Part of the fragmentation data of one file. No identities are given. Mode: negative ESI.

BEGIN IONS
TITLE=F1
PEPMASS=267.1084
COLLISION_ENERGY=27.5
55.018 4
59.013 100
71.012 32
73.028 10
83.013 5
85.028 13
89.023 14
101.023 31
105.055 4
113.024 12
119.034 4
159.838 3
161.044 18
267.108 11
END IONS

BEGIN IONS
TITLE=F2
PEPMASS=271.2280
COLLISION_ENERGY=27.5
59.012 1
93.033 1
108.021 3
109.028 3
125.023 5
135.044 1
151.002 1
225.222 5
226.227 1
241.050 2
253.216 2
256.073 1
269.213 1
271.228 100
END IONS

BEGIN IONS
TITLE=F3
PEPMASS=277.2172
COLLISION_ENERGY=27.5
59.012 1
69.814 2
277.217 100
END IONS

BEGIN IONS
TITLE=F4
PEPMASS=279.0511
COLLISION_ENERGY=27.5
71.013 22
115.003 7
119.049 61
120.053 2
133.013 3
163.039 100
164.043 4
END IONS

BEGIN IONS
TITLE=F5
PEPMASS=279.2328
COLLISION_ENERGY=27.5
279.233 100
END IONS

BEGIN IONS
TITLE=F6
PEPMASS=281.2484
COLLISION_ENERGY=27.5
59.012 3
71.013 32
72.020 88
73.028 3
98.036 4
237.222 6
263.238 40
264.242 4
281.249 100
END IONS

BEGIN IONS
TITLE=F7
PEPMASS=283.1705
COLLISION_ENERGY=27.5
59.013 2
107.049 100
108.052 4
163.112 100
164.115 5
283.170 85
END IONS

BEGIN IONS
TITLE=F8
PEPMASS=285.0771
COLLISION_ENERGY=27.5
65.002 13
89.002 4
91.018 3
93.033 21
97.028 10
119.049 100
120.052 4
121.029 5
149.995 4
165.019 60
166.022 3
255.067 2
270.090 2
285.077 46
END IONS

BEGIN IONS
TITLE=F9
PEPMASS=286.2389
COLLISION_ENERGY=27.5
59.012 1
70.029 1
74.060 1
118.050 1
125.023 1
161.025 1
240.232 3
242.212 2
268.228 1
286.239 100
END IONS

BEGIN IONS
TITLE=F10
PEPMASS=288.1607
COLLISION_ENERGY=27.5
81.033 1
92.049 1
93.034 1
108.044 5
109.028 5
134.024 43
135.032 9
136.039 41
137.023 2
137.043 1
148.039 1
149.047 1
176.034 5
288.161 100
END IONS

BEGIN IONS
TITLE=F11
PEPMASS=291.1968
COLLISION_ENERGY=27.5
73.028 50
291.197 100
END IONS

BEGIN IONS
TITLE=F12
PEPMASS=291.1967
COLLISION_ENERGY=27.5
57.033 2
59.012 3
71.049 2
83.049 1
111.080 12
137.096 1
149.096 1
167.107 2
177.128 2
179.107 2
195.138 8
247.206 3
273.186 2
291.197 100
END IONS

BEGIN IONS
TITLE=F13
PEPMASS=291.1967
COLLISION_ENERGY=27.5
57.033 2
93.070 1
97.065 2
121.101 15
123.080 1
125.096 7
141.127 2
185.118 16
197.118 5
209.118 1
211.134 1
247.207 1
273.186 2
291.197 100
END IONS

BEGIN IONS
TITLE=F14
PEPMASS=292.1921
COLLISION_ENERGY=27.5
156.139 100
157.142 5
200.129 5
221.155 3
236.105 3
END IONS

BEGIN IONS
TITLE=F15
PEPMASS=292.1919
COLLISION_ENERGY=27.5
59.012 6
71.013 4
89.023 3
156.138 100
157.142 5
161.045 3
200.129 8
220.146 3
221.154 4
236.105 4
END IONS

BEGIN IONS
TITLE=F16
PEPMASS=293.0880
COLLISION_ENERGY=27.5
59.013 84
69.033 11
71.013 89
73.028 12
83.012 9
85.028 9
89.023 100
96.959 24
97.028 16
99.008 12
101.023 13
113.023 7
125.023 38
233.066 18
END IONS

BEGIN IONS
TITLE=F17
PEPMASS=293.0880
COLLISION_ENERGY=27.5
59.013 87
69.033 10
71.013 96
73.028 15
83.012 7
85.028 9
89.023 100
97.028 14
99.008 12
101.023 11
113.023 7
125.023 32
131.034 8
233.066 15
END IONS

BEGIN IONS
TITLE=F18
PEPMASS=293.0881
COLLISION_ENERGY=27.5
57.033 12
59.013 18
71.013 13
73.028 5
83.013 5
85.028 100
89.023 7
101.023 8
101.060 5
129.018 12
131.034 7
147.029 8
191.019 15
293.090 12
END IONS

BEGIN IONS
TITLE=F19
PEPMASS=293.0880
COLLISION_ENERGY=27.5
59.013 100
71.013 89
72.992 9
73.028 43
83.013 8
85.028 26
89.023 47
101.023 34
103.039 10
113.023 26
119.034 12
131.034 42
161.045 10
293.088 70
END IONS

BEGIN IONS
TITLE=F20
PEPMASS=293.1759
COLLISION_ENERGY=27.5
71.013 8
177.091 5
192.115 7
205.123 7
218.094 2
220.146 50
221.154 100
222.158 6
236.105 70
237.109 4
293.176 8
END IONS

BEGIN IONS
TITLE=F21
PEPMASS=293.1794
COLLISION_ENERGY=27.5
79.956 2
96.959 100
293.179 74
END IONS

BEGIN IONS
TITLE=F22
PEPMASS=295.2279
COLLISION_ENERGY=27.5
59.013 13
70.022 3
71.013 5
73.028 1
85.028 2
89.023 2
101.023 2
113.096 4
183.139 4
195.138 31
196.143 1
277.217 27
278.220 2
295.228 100
END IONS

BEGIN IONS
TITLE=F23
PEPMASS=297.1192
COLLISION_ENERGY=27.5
59.013 100
71.013 47
72.992 3
73.028 4
85.028 14
89.023 43
95.013 4
101.023 24
113.023 14
119.034 13
135.065 10
161.045 7
179.056 8
297.119 14
END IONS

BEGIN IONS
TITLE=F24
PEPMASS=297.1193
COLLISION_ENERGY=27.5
59.013 100
71.013 65
72.992 6
73.028 10
75.007 11
85.028 15
89.023 70
101.023 40
113.023 25
119.034 26
135.065 18
161.045 11
179.055 16
297.119 24
END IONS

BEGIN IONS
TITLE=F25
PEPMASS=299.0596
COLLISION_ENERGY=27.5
59.013 7
63.961 31
71.012 5
72.992 29
73.982 13
74.990 12
117.034 8
117.972 24
135.983 100
136.990 15
145.029 51
163.039 7
284.031 5
299.056 6
END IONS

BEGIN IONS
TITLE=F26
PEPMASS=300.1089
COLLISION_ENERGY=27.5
59.013 2
68.013 3
123.032 7
138.055 100
139.059 3
167.058 2
180.066 5
300.109 14
END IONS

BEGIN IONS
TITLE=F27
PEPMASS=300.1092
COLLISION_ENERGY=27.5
123.032 13
138.055 100
139.059 4
300.109 5
END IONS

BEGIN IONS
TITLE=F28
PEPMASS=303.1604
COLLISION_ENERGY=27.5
93.033 4
121.029 79
157.065 9
159.045 6
160.052 6
161.060 10
173.060 6
175.076 20
219.067 6
244.147 62
245.150 4
288.137 60
289.140 4
303.160 100
END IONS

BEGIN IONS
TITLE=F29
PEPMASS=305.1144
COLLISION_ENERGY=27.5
59.013 2
82.028 3
96.044 4
122.036 4
122.060 2
138.055 100
139.058 4
233.092 5
261.124 11
305.114 15
END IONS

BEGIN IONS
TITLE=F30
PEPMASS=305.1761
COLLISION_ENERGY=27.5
71.049 34
95.049 16
109.065 12
121.065 5
135.080 5
165.091 11
189.128 13
205.159 8
233.118 8
243.175 10
249.150 12
287.165 75
288.169 7
305.176 100
END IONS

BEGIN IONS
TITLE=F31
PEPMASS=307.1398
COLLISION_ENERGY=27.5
57.033 13
59.013 100
71.013 14
83.012 8
85.028 72
101.023 10
101.060 13
111.008 20
129.018 35
132.029 17
135.044 19
179.034 25
205.034 13
307.144 11
END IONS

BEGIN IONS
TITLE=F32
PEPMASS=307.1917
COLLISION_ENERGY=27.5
59.012 50
71.013 34
85.028 11
97.065 11
135.044 14
151.112 19
161.044 12
165.128 16
181.122 19
191.106 12
209.117 36
245.191 33
289.181 48
307.191 100
END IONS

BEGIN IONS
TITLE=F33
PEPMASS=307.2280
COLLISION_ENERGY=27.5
59.012 2
71.013 1
96.959 1
135.044 1
161.044 1
248.192 1
307.228 100
END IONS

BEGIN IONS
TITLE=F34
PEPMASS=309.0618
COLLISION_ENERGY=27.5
59.013 28
71.013 33
89.039 4
97.028 3
99.008 4
115.003 8
117.034 10
133.013 3
134.036 100
135.040 3
149.060 8
178.026 6
193.050 98
194.053 6
END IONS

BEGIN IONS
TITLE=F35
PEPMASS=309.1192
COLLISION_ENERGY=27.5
59.013 100
71.013 29
72.992 5
85.028 13
89.023 21
99.008 6
101.023 27
113.023 13
119.034 9
129.055 11
147.066 6
161.045 10
309.119 55
END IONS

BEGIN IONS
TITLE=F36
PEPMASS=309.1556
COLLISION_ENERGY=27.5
59.013 100
71.012 5
85.028 4
96.959 3
101.023 3
134.036 5
193.050 7
249.135 2
END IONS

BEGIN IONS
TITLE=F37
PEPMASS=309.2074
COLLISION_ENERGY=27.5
59.013 15
71.013 5
96.959 28
111.080 5
121.101 10
125.096 9
137.096 8
171.102 14
185.118 11
197.118 5
211.133 60
291.197 100
292.200 9
309.205 14
END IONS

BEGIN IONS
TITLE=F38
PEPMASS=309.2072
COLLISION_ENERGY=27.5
69.033 9
111.080 36
119.086 17
137.096 55
169.122 6
171.102 77
197.118 100
198.120 6
201.113 11
209.153 8
211.133 9
273.186 8
291.197 29
309.207 52
END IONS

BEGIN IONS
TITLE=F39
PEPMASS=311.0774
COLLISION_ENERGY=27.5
59.013 14
69.903 4
71.013 4
72.992 4
75.007 44
85.028 4
119.049 44
129.018 13
147.029 8
163.039 63
164.043 2
165.040 100
166.042 3
311.077 7
END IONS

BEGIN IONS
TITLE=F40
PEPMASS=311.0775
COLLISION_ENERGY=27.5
59.013 8
71.012 2
72.992 3
75.007 34
85.028 3
119.049 62
129.018 9
147.029 12
163.039 100
164.043 3
165.040 96
166.043 3
311.078 5
END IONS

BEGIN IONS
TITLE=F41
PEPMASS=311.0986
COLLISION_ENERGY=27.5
59.013 89
71.013 69
73.028 25
85.028 5
89.023 100
99.008 50
101.023 67
113.024 7
131.034 16
143.034 5
149.045 31
161.045 6
191.056 19
278.898 4
END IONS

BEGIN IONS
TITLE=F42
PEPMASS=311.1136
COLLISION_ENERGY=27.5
59.013 100
71.013 14
73.028 6
85.028 4
89.023 13
99.008 9
101.023 14
113.023 4
131.034 4
134.036 17
149.045 5
161.045 3
193.050 16
269.102 3
END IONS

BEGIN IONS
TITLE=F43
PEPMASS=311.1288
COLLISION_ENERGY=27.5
59.013 2
93.033 2
121.028 12
149.024 100
149.060 7
150.027 4
164.047 14
296.105 30
297.109 3
311.129 26
END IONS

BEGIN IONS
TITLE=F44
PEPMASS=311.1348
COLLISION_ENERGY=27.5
59.013 100
71.013 10
73.028 3
85.028 6
89.023 3
101.023 12
113.023 5
161.045 13
185.206 2
251.113 26
END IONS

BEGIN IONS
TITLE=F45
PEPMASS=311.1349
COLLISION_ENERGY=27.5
59.013 100
65.989 14
216.009 14
224.935 15
251.114 17
263.743 17
301.274 14
END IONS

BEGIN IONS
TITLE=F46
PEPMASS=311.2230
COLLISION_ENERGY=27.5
57.033 2
59.013 10
97.028 3
113.096 2
121.102 3
125.096 2
139.112 7
171.102 27
185.118 3
193.123 16
201.113 2
211.134 7
293.212 24
311.223 100
END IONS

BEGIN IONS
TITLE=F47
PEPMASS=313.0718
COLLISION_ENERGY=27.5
121.028 100
122.032 3
181.065 5
225.055 6
313.072 14
END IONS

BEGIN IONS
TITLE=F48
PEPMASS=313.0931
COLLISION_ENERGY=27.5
58.005 5
59.013 100
71.013 61
72.992 7
83.013 3
85.028 16
89.023 63
95.013 5
101.023 37
107.049 19
113.023 21
119.034 25
151.039 11
313.095 4
END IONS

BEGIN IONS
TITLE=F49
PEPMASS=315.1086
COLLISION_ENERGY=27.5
123.044 68
124.047 3
153.055 100
154.058 5
315.109 3
END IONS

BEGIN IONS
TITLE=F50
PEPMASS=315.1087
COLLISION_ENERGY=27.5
123.044 65
124.047 2
153.055 100
154.058 4
315.109 2
END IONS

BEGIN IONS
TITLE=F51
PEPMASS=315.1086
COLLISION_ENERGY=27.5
123.044 90
124.048 3
153.055 100
154.058 5
END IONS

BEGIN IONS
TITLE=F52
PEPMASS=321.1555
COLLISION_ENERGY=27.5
58.005 3
59.013 63
71.013 39
72.992 4
83.013 3
85.028 11
87.008 2
89.023 45
101.023 33
113.023 15
119.034 24
141.091 15
159.101 5
321.155 100
END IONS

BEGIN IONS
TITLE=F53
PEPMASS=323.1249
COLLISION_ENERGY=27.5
59.013 44
71.012 12
72.992 5
89.023 8
101.023 8
160.063 14
161.044 3
161.071 63
175.087 49
179.035 3
189.066 100
190.070 5
203.082 36
323.126 24
END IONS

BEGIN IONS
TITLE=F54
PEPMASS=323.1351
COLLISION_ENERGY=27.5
59.013 100
71.013 8
85.028 2
89.023 4
101.023 4
113.023 3
161.045 5
263.113 3
END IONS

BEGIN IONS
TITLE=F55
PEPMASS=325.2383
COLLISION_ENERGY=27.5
59.012 6
71.013 10
72.020 23
98.036 4
149.096 54
150.100 3
163.112 53
164.115 3
183.011 33
184.018 4
237.222 4
263.238 22
281.249 100
282.251 9
END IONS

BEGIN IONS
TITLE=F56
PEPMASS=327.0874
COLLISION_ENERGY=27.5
93.033 39
96.992 9
119.049 34
131.049 9
133.029 7
143.049 31
145.029 5
163.039 16
211.076 10
235.076 5
237.091 10
265.087 29
309.077 7
327.087 100
END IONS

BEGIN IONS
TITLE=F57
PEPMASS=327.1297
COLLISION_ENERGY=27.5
59.013 100
71.013 42
85.028 16
89.023 30
99.993 9
101.023 42
113.023 18
116.849 9
119.034 17
161.044 24
165.076 14
168.133 8
267.108 54
297.042 12
END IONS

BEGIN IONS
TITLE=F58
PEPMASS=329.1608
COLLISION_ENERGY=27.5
59.013 100
96.959 3
225.149 70
226.153 6
269.140 10
329.163 3
END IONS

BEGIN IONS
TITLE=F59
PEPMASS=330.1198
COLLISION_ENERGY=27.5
59.013 10
71.013 8
87.008 21
113.023 5
122.060 48
134.060 6
136.076 16
150.055 100
152.071 10
176.071 9
194.082 4
312.109 61
313.113 6
330.120 32
END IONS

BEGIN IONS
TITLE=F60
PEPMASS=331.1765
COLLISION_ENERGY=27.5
57.033 7
59.013 93
71.013 100
73.028 21
83.013 13
85.028 40
87.044 16
89.023 51
99.008 9
101.023 71
113.023 40
119.034 20
161.045 15
169.123 9
END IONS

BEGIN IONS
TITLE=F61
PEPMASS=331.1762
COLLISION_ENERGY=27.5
59.013 65
71.013 100
73.028 25
83.013 10
85.028 39
87.008 11
89.023 26
99.008 9
101.023 64
113.023 37
119.034 9
131.034 13
161.045 35
221.066 16
END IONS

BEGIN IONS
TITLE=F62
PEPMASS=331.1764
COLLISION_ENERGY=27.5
59.013 56
71.013 100
73.028 27
83.013 12
85.028 38
87.007 11
89.023 29
99.008 11
101.023 65
113.023 43
119.034 12
131.034 17
161.045 38
221.066 13
END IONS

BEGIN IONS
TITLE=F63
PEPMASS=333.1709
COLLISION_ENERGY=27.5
135.044 5
136.052 100
137.055 4
151.076 16
274.157 6
289.181 7
333.171 6
END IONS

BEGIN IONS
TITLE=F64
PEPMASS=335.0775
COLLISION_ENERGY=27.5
83.049 3
93.033 12
111.044 4
133.029 7
134.036 5
135.044 98
136.048 4
137.023 5
155.034 2
161.024 24
173.045 2
179.034 100
180.038 5
335.077 30
END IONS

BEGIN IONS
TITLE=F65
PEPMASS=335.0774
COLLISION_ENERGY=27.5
59.012 2
93.033 11
107.049 2
111.044 4
133.029 5
134.036 5
135.044 100
136.048 3
137.024 6
161.023 23
173.045 3
179.034 84
180.038 4
335.077 24
END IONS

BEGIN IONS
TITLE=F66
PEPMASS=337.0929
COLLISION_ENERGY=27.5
67.018 3
85.028 5
87.007 5
93.033 18
111.044 3
119.049 7
163.039 7
173.045 11
191.055 100
192.059 3
337.093 3
END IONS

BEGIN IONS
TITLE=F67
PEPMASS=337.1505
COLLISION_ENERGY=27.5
59.013 100
69.905 5
71.012 5
85.028 12
87.008 4
87.044 9
93.033 14
119.049 6
136.047 2
163.039 4
173.045 8
191.018 3
191.055 93
192.058 3
END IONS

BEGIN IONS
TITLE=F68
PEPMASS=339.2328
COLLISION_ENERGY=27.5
163.112 100
164.115 6
339.233 40
END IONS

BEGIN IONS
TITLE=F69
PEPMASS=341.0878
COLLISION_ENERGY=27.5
59.013 12
71.012 11
75.007 50
85.028 27
117.033 9
129.019 12
134.036 100
135.045 8
147.029 15
165.040 62
179.055 79
193.050 86
223.045 23
341.086 14
END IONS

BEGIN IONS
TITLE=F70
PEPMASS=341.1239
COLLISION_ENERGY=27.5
109.028 31
123.044 28
151.039 13
164.047 26
177.019 44
179.071 24
189.019 100
190.026 24
191.034 18
203.034 9
216.006 14
217.014 51
219.029 19
231.030 17
END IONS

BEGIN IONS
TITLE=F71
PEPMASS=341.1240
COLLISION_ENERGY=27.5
59.013 7
71.012 6
89.023 7
101.023 3
113.024 2
119.034 2
164.047 100
165.050 5
179.071 88
180.074 4
END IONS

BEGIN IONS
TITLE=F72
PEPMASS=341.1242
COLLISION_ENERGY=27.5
57.033 24
59.013 7
71.013 7
89.023 7
101.023 3
109.028 2
113.023 3
119.034 2
121.028 22
134.036 4
165.039 3
179.071 100
180.074 5
193.050 5
END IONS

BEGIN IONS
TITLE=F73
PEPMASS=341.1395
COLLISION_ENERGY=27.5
59.013 7
71.013 6
89.023 6
150.031 7
161.060 53
162.068 50
176.047 9
176.083 8
190.063 18
194.058 6
205.087 100
206.090 7
208.074 10
341.141 14
END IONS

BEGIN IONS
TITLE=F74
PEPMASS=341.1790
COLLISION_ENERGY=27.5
59.013 26
71.013 20
85.028 3
89.023 23
101.023 11
113.023 8
119.034 8
143.034 2
161.045 3
179.056 10
235.152 7
253.163 100
254.166 8
341.179 55
END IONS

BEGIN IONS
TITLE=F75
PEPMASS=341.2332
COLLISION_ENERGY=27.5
59.013 96
69.033 14
71.013 75
84.020 17
85.028 12
89.023 100
101.023 36
113.023 31
119.034 35
137.096 18
171.102 62
179.056 35
253.163 24
341.233 100
END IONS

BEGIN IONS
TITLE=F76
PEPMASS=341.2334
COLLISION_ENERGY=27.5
59.013 6
69.033 3
71.012 4
84.021 2
89.023 4
97.065 13
171.102 10
193.123 17
211.134 3
225.149 24
226.152 2
243.160 10
253.165 2
341.233 100
END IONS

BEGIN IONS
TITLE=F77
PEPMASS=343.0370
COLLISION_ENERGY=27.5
59.013 100
60.016 3
157.034 3
159.014 4
201.025 61
202.026 4
285.040 2
313.034 4
319.130 2
END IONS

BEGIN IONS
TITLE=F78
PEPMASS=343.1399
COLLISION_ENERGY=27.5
59.013 100
71.013 72
72.992 6
85.028 13
89.023 66
101.023 47
113.023 26
119.034 30
136.052 17
148.052 16
163.076 15
180.042 25
181.086 40
343.141 10
END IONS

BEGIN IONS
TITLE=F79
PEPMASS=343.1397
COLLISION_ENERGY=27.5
59.013 100
71.013 5
89.023 6
101.024 2
119.034 3
181.086 4
END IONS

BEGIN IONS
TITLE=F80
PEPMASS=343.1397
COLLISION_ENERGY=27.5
59.013 100
71.013 5
89.023 5
101.023 2
107.013 2
119.035 2
151.003 7
178.998 3
END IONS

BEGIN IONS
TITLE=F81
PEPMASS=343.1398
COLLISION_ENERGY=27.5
59.013 100
71.013 5
89.023 7
101.023 2
END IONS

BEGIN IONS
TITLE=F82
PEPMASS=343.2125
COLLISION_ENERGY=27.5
59.013 8
97.065 16
123.081 8
125.096 93
164.047 5
173.118 40
187.097 18
270.017 5
281.213 8
285.041 6
313.036 22
325.202 10
328.061 6
343.212 100
END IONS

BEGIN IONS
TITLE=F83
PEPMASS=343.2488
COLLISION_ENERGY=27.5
59.013 6
99.080 11
161.060 3
171.102 8
193.123 20
205.086 3
206.090 5
207.092 4
225.149 25
241.050 4
243.160 9
313.035 9
328.060 3
343.249 100
END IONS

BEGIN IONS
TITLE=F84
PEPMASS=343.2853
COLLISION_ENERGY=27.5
59.013 100
270.016 5
283.264 5
285.040 5
313.035 17
314.039 3
328.058 5
343.285 70
END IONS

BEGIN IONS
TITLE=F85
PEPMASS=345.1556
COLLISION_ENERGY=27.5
59.013 73
71.013 100
73.028 24
83.013 14
85.028 38
89.023 49
95.013 8
99.008 11
101.023 67
113.023 46
119.034 20
161.045 34
301.166 10
345.156 28
END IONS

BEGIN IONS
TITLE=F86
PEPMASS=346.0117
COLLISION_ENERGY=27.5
59.013 10
61.987 100
202.026 3
203.022 4
203.999 23
205.001 2
END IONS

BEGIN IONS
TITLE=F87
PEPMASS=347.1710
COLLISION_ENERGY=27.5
59.013 100
71.013 96
73.028 14
83.013 8
85.028 34
87.007 8
89.023 59
95.013 9
101.023 63
113.023 37
119.034 26
131.034 7
161.045 23
347.170 12
END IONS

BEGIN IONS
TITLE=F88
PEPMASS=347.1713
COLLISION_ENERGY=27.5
57.033 10
59.013 33
71.013 100
73.028 29
83.013 12
85.028 39
89.023 13
99.008 13
101.023 56
113.023 40
159.029 9
161.045 57
185.118 9
347.170 11
END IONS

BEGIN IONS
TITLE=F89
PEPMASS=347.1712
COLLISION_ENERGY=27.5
58.005 4
59.013 100
71.013 61
72.992 6
85.028 11
87.008 3
89.023 57
95.013 3
101.023 41
113.023 25
119.034 31
167.107 42
179.056 6
347.171 38
END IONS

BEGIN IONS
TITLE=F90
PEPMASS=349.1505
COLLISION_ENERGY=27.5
59.013 100
71.013 11
73.028 2
85.028 3
89.023 6
101.023 5
113.023 2
119.034 2
125.023 2
134.035 4
END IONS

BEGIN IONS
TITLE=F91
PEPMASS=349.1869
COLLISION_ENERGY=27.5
58.005 5
59.013 100
71.013 83
72.992 5
85.028 15
89.023 78
95.013 5
101.023 36
113.023 29
119.034 26
143.034 5
161.044 8
179.055 7
349.188 9
END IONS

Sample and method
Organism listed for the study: Cinnamomum camphora
MS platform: Q Exactive
Dataset: Reference metabolome of Cinnamomum camphora, several tissues, redundant spectra removed
